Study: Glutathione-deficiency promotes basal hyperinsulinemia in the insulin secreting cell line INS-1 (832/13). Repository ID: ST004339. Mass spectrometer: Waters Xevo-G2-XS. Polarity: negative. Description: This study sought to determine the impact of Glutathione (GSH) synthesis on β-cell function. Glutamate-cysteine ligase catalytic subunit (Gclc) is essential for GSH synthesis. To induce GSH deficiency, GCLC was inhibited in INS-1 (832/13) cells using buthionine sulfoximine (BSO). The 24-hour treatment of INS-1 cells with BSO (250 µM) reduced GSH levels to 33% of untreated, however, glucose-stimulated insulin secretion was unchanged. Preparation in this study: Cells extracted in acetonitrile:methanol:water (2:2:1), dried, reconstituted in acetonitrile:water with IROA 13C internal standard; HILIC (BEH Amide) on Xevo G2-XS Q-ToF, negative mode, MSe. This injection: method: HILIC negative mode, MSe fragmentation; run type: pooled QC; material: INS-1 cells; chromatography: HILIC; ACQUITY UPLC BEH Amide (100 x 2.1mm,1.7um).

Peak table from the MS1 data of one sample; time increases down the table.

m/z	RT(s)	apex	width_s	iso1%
280.105	500	9.0e3	5	-
235.913	500	4.2e3	18	-
372.966	500	3.0e3	15	-
276.869	500	2.9e3	26	-
1091.359	500	2.4e3	4	-
234.914	501	4.4e4	32	-
312.890	501	1.0e4	32	16
256.903	501	6.6e3	9	-
236.907	501	4.7e3	15	-
250.980	501	3.5e3	14	-
545.216	501	3.0e3	21	-
241.025	501	2.5e3	12	-
328.019	501	2.2e3	18	-
432.822	501	2.2e3	27	-
372.858	502	6.1e3	26	-
258.951	502	3.0e3	7	-
315.097	502	2.7e3	33	-
240.050	503	3.2e3	9	-
202.027	503	2.5e3	41	-
343.994	504	5.4e3	19	21
274.879	504	3.5e3	16	-
306.081	504	3.1e3	16	-
134.865	505	1.5e4	5	-
132.866	505	1.2e4	5	-
207.012	506	2.2e3	82	-
200.056	508	2.2e3	74	-
237.090	509	5.4e4	93	10
214.913	510	4.0e3	12	-
218.067	510	3.4e3	46	-
198.987	512	3.3e3	28	-
278.872	512	2.2e3	14	-
130.087	512	3.8e4	4	-
592.217	512	6.2e3	7	-
256.899	513	7.7e3	17	-
338.893	514	4.7e3	85	-
164.071	514	3.4e3	93	-
315.100	514	2.8e3	13	-
591.234	514	2.4e3	73	-
273.892	515	6.0e3	10	-
258.922	515	3.7e3	15	-
